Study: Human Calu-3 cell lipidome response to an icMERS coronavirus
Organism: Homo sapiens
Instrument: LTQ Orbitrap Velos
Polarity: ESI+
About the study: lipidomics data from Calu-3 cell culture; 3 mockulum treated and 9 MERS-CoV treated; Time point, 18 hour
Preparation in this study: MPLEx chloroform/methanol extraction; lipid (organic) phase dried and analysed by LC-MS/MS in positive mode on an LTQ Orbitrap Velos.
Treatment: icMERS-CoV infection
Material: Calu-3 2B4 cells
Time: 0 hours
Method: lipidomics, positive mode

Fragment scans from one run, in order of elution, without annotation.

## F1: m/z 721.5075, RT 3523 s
183.9999|100.00
185.0545|19.60
186.0485|5.36
579.7177|4.24
580.6455|12.43
581.5945|18.10
663.6937|9.53

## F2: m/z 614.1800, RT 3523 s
149.0452|21.09
151.0418|10.11
221.0850|19.20
222.0852|13.49
223.0814|26.98
268.9968|10.44
283.0490|18.97
285.0096|11.08
287.0072|24.65
301.0590|16.10
355.0704|19.87
356.0717|28.64
357.0687|100.00
358.0688|45.24
359.0663|63.33
402.9853|10.53
404.9802|15.27
419.0338|10.88

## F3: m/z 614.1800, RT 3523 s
221.1166|3.27
223.0656|4.34
269.1481|4.47
281.1649|2.84
283.1059|5.35
285.0901|3.06
355.1106|21.50
356.1180|27.12
357.0715|100.00
358.0745|50.63
359.0688|70.80
373.1823|5.19
374.1283|2.46
375.1749|3.83
581.2408|10.69
596.2521|2.09
597.1172|5.09

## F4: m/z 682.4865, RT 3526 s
154.1970|6.40
229.0786|6.32
283.2821|15.77
289.1698|10.99
294.2735|6.30
369.2329|6.05
431.1675|5.38
536.6008|5.74
537.5952|5.46
559.5687|12.08
562.6066|10.08
623.1029|5.65
626.3347|6.69
637.1277|4.89
640.2745|5.83
664.5492|16.37
665.5882|100.00
673.6046|6.22

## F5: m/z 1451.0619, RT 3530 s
307.3782|5.93
563.7216|15.12
564.7178|18.04
605.6802|41.70
606.6982|85.06
607.6973|62.84
704.6506|26.64
705.6993|36.18
746.5210|40.97
747.7103|100.00
748.4569|12.68
787.3948|5.49
811.8147|19.57
997.1432|6.49
1050.2556|5.22
1193.5441|8.31
1333.7451|5.63
1390.9545|9.34

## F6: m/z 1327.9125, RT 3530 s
328.1257|2.26
383.2686|2.00
384.2452|3.20
439.3383|8.06
440.3813|7.80
495.3202|25.73
496.4071|33.06
497.4212|7.68
551.4984|17.54
552.4094|23.25
553.4368|6.95
607.4780|24.13
608.4567|37.04
609.5543|17.37
663.5088|53.03
664.5842|100.00
665.5495|49.05

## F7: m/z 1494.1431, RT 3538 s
605.7385|38.94
606.6735|100.00
607.6476|33.13
706.7538|10.08
720.8249|4.12
721.6573|3.15
734.6741|2.33
746.6835|34.13
747.7115|48.56
748.7074|22.78
760.6889|8.08
762.8183|2.41
772.5955|2.03
774.8131|4.96
788.8894|2.15
790.6802|2.48
1332.4644|2.10

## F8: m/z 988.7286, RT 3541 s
311.1692|12.77
324.1080|14.67
338.1898|8.14
473.6763|8.20
605.5444|10.05
647.0314|10.67
657.6139|11.42
812.7761|7.37
826.7797|36.79
830.1322|11.02
914.6847|8.54
929.3193|6.82
941.0269|20.12
944.7914|11.46
953.2006|6.95
960.6624|12.01
970.7876|100.00
971.6733|10.04

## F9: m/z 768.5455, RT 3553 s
120.9663|47.27
145.9982|3.82
146.9822|20.84
164.0087|89.65
184.0739|40.89
250.2538|6.42
265.2529|4.18
341.3058|5.01
441.2391|8.72
443.2544|4.13
461.2649|3.73
563.5415|18.68
585.5241|8.81
605.5520|93.36
627.5333|100.00
645.5438|3.72
709.5164|36.57
725.5114|19.67

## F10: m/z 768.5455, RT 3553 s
163.9479|4.18
184.0706|3.57
406.4022|5.99
407.3995|6.92
408.4457|2.52
563.6795|2.04
585.7556|2.06
588.7024|5.83
605.6731|3.70
606.7213|2.50
613.7438|3.29
627.6830|76.66
645.6891|5.12
708.7885|6.07
709.6779|88.28
725.6143|100.00

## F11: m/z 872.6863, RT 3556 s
121.8507|2.71
124.9993|5.67
184.0737|100.00
222.0145|3.43
270.1083|2.69
277.7688|3.42
309.2792|81.59
310.0055|4.06
411.9486|2.59
448.1364|3.78
545.8705|2.96
632.9576|2.82
685.5750|3.42
745.6266|3.27
778.1832|3.16
790.5323|11.54
820.5831|3.23
845.1077|3.17

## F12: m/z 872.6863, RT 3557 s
184.0670|6.27
309.3128|65.53
464.4578|8.55
492.8977|6.50
588.4408|5.05
605.7032|5.34
661.6778|9.24
673.7637|8.72
687.7182|82.03
689.5857|9.21
731.7169|71.58
771.6270|11.23
790.5643|25.59
812.5000|15.76
813.7004|53.42
814.6906|100.00
854.6254|18.43
855.5780|9.90
